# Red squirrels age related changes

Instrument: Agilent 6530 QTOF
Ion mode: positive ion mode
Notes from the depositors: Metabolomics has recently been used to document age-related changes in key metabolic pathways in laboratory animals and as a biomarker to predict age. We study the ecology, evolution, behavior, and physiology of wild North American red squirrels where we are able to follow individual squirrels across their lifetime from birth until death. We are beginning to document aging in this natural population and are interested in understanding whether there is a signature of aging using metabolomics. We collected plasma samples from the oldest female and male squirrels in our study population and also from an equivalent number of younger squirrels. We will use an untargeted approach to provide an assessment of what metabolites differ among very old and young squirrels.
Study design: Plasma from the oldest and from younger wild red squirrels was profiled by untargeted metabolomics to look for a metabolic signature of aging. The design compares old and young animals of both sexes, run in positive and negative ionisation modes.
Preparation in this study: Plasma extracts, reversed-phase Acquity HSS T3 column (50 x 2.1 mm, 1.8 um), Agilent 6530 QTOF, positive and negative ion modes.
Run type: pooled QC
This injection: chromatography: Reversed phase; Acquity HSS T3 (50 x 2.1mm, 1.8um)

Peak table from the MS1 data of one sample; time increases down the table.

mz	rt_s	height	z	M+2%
56.050	60	4.9e3	-	-
185.985	60	3.0e3	-	-
63.044	60	2.7e3	-	-
319.183	60	2.5e3	-	-
286.097	60	6.9e3	-	-
231.097	60	5.8e3	-	-
185.986	60	2.8e3	-	-
263.197	61	8.2e3	1	-
95.011	61	5.2e3	-	-
65.006	61	3.4e3	-	-
119.017	61	9.7e3	1	-
280.140	61	5.0e3	-	-
168.097	61	3.8e3	-	-
233.009	61	3.6e3	-	-
161.011	61	3.5e3	-	-
335.978	61	3.3e3	-	-
73.029	61	3.1e3	-	-
236.998	62	8.8e3	1	-
307.030	62	3.4e3	-	-
124.040	62	3.4e3	-	-
210.061	62	6.3e3	-	-
230.991	62	4.6e3	-	-
111.008	62	4.5e3	-	-
287.981	62	3.3e3	-	-
175.022	63	1.4e4	-	-
139.004	63	1.2e4	-	-
147.031	63	1.0e4	-	-
128.107	63	8.5e3	-	-
193.034	63	4.4e3	-	-
429.026	63	3.5e3	-	-
351.050	63	3.4e3	1	-
409.022	63	3.4e3	1	-
212.009	63	2.9e3	2	-
438.981	63	2.7e3	-	-
437.974	63	2.7e3	-	-
116.106	63	5.2e3	1	-
58.066	63	3.0e3	-	-
407.043	63	2.8e3	-	-
136.508	63	2.6e3	-	-
273.083	66	5.2e3	1	-
156.073	66	3.0e3	-	-
125.022	66	9.9e3	-	-
273.087	66	5.7e3	-	-
114.063	66	2.3e3	-	-
404.177	67	1.2e4	1	-
143.033	67	4.8e3	-	-
197.986	67	4.2e3	-	-
197.988	67	4.2e3	-	-
162.112	68	4.8e3	1	-
296.070	68	3.1e3	-	-
202.109	68	2.9e3	-	-
172.042	70	8.2e3	-	-
427.110	70	7.2e3	1	7
182.987	72	2.8e3	-	-
143.040	72	2.5e3	-	-
166.065	72	5.6e3	-	-
158.007	72	2.5e3	-	-
152.034	73	1.3e4	-	-
84.046	73	7.5e3	-	-
276.102	73	4.3e3	-	-
107.071	74	2.3e3	-	-
148.098	74	5.3e3	-	-
172.979	74	3.9e3	-	-
114.059	74	2.4e3	-	-
290.136	75	4.6e3	-	-
202.181	76	5.6e3	-	-
192.072	76	2.5e3	-	-
132.076	77	6.1e3	-	-
139.050	77	2.5e3	-	-
307.049	78	8.4e3	-	-
88.040	78	5.5e3	-	-
167.078	78	5.3e3	-	-
204.131	78	4.9e3	1	-
145.097	78	4.7e3	-	-
147.003	78	3.1e3	-	-
229.029	78	2.6e3	-	-
197.985	78	5.8e3	1	11
143.034	79	2.4e3	-	-
140.067	80	4.1e3	-	-
172.982	80	3.8e3	-	-
229.155	80	1.2e4	-	-
123.044	80	9.0e3	-	-
450.161	80	6.6e3	1	8
119.049	80	4.3e3	-	-
147.074	81	6.4e3	-	-
472.146	81	2.7e3	-	-
575.126	81	4.3e3	-	-
101.023	81	3.8e3	-	-
188.127	82	3.7e3	1	-
129.059	82	2.5e3	-	-
219.140	82	2.3e3	-	-
113.034	83	9.3e3	-	-
267.059	83	4.2e3	-	-
158.003	83	3.0e3	-	-
245.077	84	3.9e3	-	-
613.159	84	3.4e3	1	20
221.092	84	2.7e3	-	-
276.102	85	4.6e3	-	-
160.131	85	2.6e3	-	-
127.037	87	7.5e3	1	-
247.050	88	2.4e3	-	-
175.019	88	2.4e3	-	-
247.051	88	2.4e3	-	-
189.009	89	2.6e3	-	-
149.019	89	2.5e3	-	-
144.101	89	6.3e3	1	-
408.149	89	2.8e3	-	-
203.052	90	4.0e3	-	-
200.000	90	2.5e3	-	-
241.154	90	2.3e3	-	-
69.070	91	6.7e3	-	-
189.007	91	2.7e3	-	-
142.943	92	2.3e3	-	-
307.045	92	1.1e4	-	-
432.233	92	2.3e3	-	-
176.071	93	3.7e3	-	-
233.062	93	3.1e3	-	-
164.074	96	2.9e3	-	-
340.196	97	6.0e3	1	-
136.041	97	2.7e3	-	-
278.125	98	4.0e3	-	-
210.078	100	2.6e3	-	-
194.117	102	3.2e3	-	-
129.064	102	2.3e3	-	-
183.064	102	2.7e3	-	-
232.067	103	3.5e3	-	-
130.073	103	3.7e3	-	-
105.529	103	2.5e3	-	-
222.084	104	4.3e3	-	-
296.197	105	7.2e3	1	-
186.112	108	9.8e3	1	-
189.007	108	2.5e3	-	-
231.084	109	1.2e4	-	-
499.165	109	3.1e3	1	-
154.056	109	9.5e3	-	-
293.244	109	5.2e3	-	-
221.092	110	6.0e3	-	-
136.043	110	5.5e3	-	-
175.048	110	1.1e4	-	-
115.039	110	2.9e3	-	-
443.129	111	5.4e3	-	-
203.076	111	4.3e3	-	-
152.057	112	1.1e4	-	-
276.144	113	2.8e3	-	-
353.041	113	2.7e3	1	-
294.155	113	1.0e4	-	-
307.045	114	2.6e3	1	-
211.087	114	3.8e3	-	-
147.076	118	2.3e3	-	-
203.054	120	3.9e3	-	-
202.052	120	3.1e3	-	-
262.165	121	1.1e4	1	-
61.040	121	2.8e3	-	-
110.009	122	2.8e3	-	-
212.091	123	3.8e3	-	-
174.112	124	5.5e3	-	-
139.039	127	3.3e3	-	-
189.105	127	2.6e3	-	-
227.056	127	2.4e3	-	-
147.072	128	2.3e3	-	-
252.123	129	2.8e3	-	-
142.965	129	3.3e3	-	-
271.092	131	3.4e3	-	-
166.049	132	3.8e3	-	-
374.137	133	2.6e3	1	-
169.059	133	2.6e3	-	-
94.065	134	2.9e3	-	-
158.154	135	9.6e3	1	-
136.074	135	3.5e3	-	-
374.140	135	2.6e3	1	-
289.090	136	2.6e3	-	-
101.060	137	5.6e3	-	-
141.053	137	3.8e3	-	-
322.122	138	6.6e3	1	9
153.065	139	5.6e3	-	-
151.096	139	3.4e3	-	-
367.151	139	2.8e3	1	-
143.036	140	2.5e3	-	-
182.985	140	5.5e3	-	-
215.088	141	2.5e3	-	-
320.207	143	2.8e3	-	-
97.969	143	3.4e3	1	-
247.129	144	3.8e3	-	-
116.029	144	2.4e3	-	-
279.101	145	4.6e3	-	-
84.960	146	5.8e3	-	-
172.977	146	9.2e3	-	-
158.003	147	5.1e3	-	-
126.974	147	3.9e3	-	-
247.093	153	4.7e3	-	-
320.172	154	6.8e3	1	-
121.150	154	2.4e3	-	-
103.023	154	6.6e3	1	-
331.131	154	6.1e3	1	-
100.081	154	3.8e3	-	-
148.044	154	2.8e3	-	-
298.081	156	4.2e3	1	-
141.019	156	2.8e3	-	-
239.049	156	4.6e3	-	-
146.113	160	2.6e3	-	-
311.123	160	2.4e3	-	-
158.152	162	6.1e3	-	-
132.101	162	4.9e3	-	-
221.090	162	2.9e3	-	-
182.985	163	6.0e3	-	-
151.059	163	3.1e3	-	-
118.086	164	5.1e3	1	-
202.143	164	6.7e3	1	-
233.156	170	3.0e3	-	-
127.049	170	2.9e3	-	-
137.047	170	2.7e3	-	-
311.125	173	4.1e3	1	-
97.969	173	3.9e3	-	-
194.117	173	2.4e3	-	-
158.003	173	5.1e3	-	-
157.084	173	3.2e3	-	-
207.033	173	2.7e3	-	-
225.043	174	4.4e3	-	-
199.106	174	2.6e3	-	-
242.070	174	2.5e3	-	-
86.097	174	2.4e3	-	-
276.181	176	3.6e3	1	-
127.075	176	2.3e3	-	-
143.035	177	2.3e3	-	-
141.053	178	3.8e3	-	-
207.087	179	9.7e3	1	-
185.078	180	8.4e3	-	-
127.075	181	4.0e3	-	-
140.070	182	3.8e3	-	-
182.078	182	2.4e3	-	-
158.081	182	1.3e4	1	-
307.667	184	5.2e3	2	-
202.144	184	1.4e4	1	-
146.117	185	9.2e3	1	-
100.112	185	3.3e3	-	-
382.180	189	6.2e3	1	8
142.965	189	3.6e3	-	-
171.063	190	3.7e3	-	-
485.091	192	3.1e3	1	-
200.072	192	6.0e3	-	-
178.093	193	3.5e3	-	-
172.977	194	1.0e4	-	-
194.118	195	2.5e3	1	-
167.082	198	2.6e3	-	-
144.102	199	1.2e4	-	-
461.210	203	9.8e3	1	-
129.537	203	4.9e3	-	-
150.052	203	3.4e3	2	-
216.067	204	6.3e3	-	-
194.112	204	2.7e3	-	-
126.974	207	3.7e3	-	-
261.104	210	2.4e3	-	-
146.117	213	1.3e4	1	-
100.113	213	4.2e3	1	-
302.196	213	4.5e3	1	-
384.115	213	2.5e3	1	-
311.161	215	6.6e3	-	-
485.090	215	3.8e3	1	-
203.027	216	3.0e3	-	-
195.120	216	2.8e3	-	-
237.123	217	4.3e3	1	-
61.008	217	3.2e3	-	-
667.197	217	5.4e3	1	43
255.134	217	4.0e3	-	-
277.117	217	2.8e3	-	-
270.098	217	2.5e3	1	-
129.055	218	7.0e3	-	-
111.044	218	5.6e3	-	-
446.130	218	5.1e3	1	-
217.105	219	1.3e4	-	-
195.122	219	3.5e3	-	-
147.063	220	6.3e3	-	-
196.097	220	7.0e3	-	-
197.126	220	4.3e3	1	-
101.060	220	3.4e3	-	-
160.091	220	2.9e3	-	-
399.215	220	2.5e3	1	-
413.179	221	6.6e3	1	-
147.061	221	5.6e3	-	-
143.071	221	4.6e3	-	-
130.065	221	7.2e3	-	-
144.080	221	6.9e3	-	-
431.170	221	5.2e3	1	58
161.086	221	4.8e3	1	-
243.054	221	4.3e3	1	-
170.058	221	3.1e3	-	-
145.079	221	2.7e3	-	-
132.083	222	9.7e3	-	-
133.080	222	3.5e3	-	-
131.066	222	2.4e3	-	-
312.132	225	4.4e3	1	-
384.116	225	4.2e3	1	-
199.061	227	2.4e3	-	-
367.151	229	3.5e3	-	-
304.176	229	5.4e3	1	-
89.532	230	4.0e3	-	-
215.097	230	9.1e3	-	-
201.045	231	3.0e3	-	-
197.126	232	3.0e3	-	-
129.055	233	3.2e3	-	-
59.050	233	3.1e3	-	-
188.128	235	8.6e3	-	-
205.047	235	3.5e3	-	-
188.126	235	8.4e3	1	-
196.097	235	5.1e3	-	-
123.045	236	2.9e3	-	-
133.077	237	7.3e3	-	-
118.086	237	4.3e3	-	-
115.075	238	2.9e3	-	-
159.026	241	3.9e3	-	-
158.082	242	9.5e3	-	-
180.063	242	9.2e3	-	-
83.050	242	5.0e3	-	-
153.053	244	2.9e3	-	-
194.112	244	2.4e3	-	-
159.028	245	6.4e3	-	-
183.529	246	9.1e3	-	-
306.052	246	6.9e3	2	-
343.061	246	5.0e3	1	-
325.033	246	4.1e3	-	-
627.064	246	3.2e3	1	-
597.105	246	2.3e3	-	-
194.066	246	4.9e3	-	-
340.996	246	4.2e3	1	-
611.092	246	3.5e3	1	-
251.051	246	3.5e3	-	-
242.026	246	2.5e3	-	-
339.991	246	2.4e3	-	-
382.021	247	3.6e3	1	-
371.030	247	3.4e3	-	-
214.052	250	4.5e3	-	-
192.069	251	5.0e3	-	-
181.083	251	3.9e3	-	-
83.050	251	2.4e3	-	-
60.082	252	4.7e3	-	-
165.112	253	5.9e3	-	-
126.976	254	4.0e3	-	-
236.128	256	6.7e3	1	-
139.073	258	5.0e3	-	-
126.977	259	3.3e3	-	-
246.074	260	3.9e3	-	-
158.003	261	5.1e3	-	-
293.064	261	1.1e4	1	-
288.109	261	3.3e3	1	-
160.097	262	3.5e3	-	-
220.119	262	3.3e3	-	-
182.079	263	3.7e3	-	-
196.097	263	4.7e3	-	-
192.067	263	2.6e3	-	-
418.199	264	5.9e3	1	-
189.019	264	3.8e3	-	-
244.064	265	2.4e3	-	-
189.073	265	2.3e3	-	-
211.059	265	9.6e3	-	-
261.145	266	2.4e3	-	-
157.084	268	1.0e4	-	-
226.016	268	3.2e3	-	-
135.101	268	2.9e3	-	-
922.010	269	1.4e4	-	-
210.045	269	3.7e3	-	-
225.105	270	5.0e3	-	-
195.064	270	3.2e3	-	-
175.035	272	2.5e3	-	-
223.067	273	2.5e3	-	-
245.045	273	5.5e3	1	-
223.063	273	3.2e3	-	-
225.121	273	2.8e3	-	-
183.111	273	2.3e3	-	-
298.097	274	1.1e4	1	9
198.048	275	2.8e3	-	-
116.029	278	3.2e3	-	-
151.072	281	2.9e3	-	-
248.118	282	3.8e3	-	-
181.086	284	2.4e3	-	-
155.069	284	5.0e3	-	-
126.977	286	3.4e3	-	-
194.117	287	2.6e3	-	-
134.040	287	2.4e3	-	-
251.103	288	2.3e3	-	-
245.092	289	3.9e3	-	-
153.054	290	2.4e3	-	-
226.017	293	2.9e3	-	-
218.017	295	4.4e3	1	-
275.012	295	4.0e3	-	-
199.042	295	3.9e3	2	-
576.130	295	8.2e3	1	9
224.030	295	4.5e3	-	-
383.088	295	3.4e3	-	-
113.986	295	3.0e3	-	-
413.045	295	2.7e3	1	-
598.109	295	2.6e3	1	12
130.023	295	2.4e3	-	-
162.055	296	7.4e3	1	-
397.072	296	6.2e3	1	-
403.088	296	6.2e3	1	-
293.046	296	3.6e3	-	-
259.040	296	3.3e3	-	-
196.040	296	2.6e3	-	-
250.032	296	2.4e3	-	-
155.013	296	1.0e4	-	-
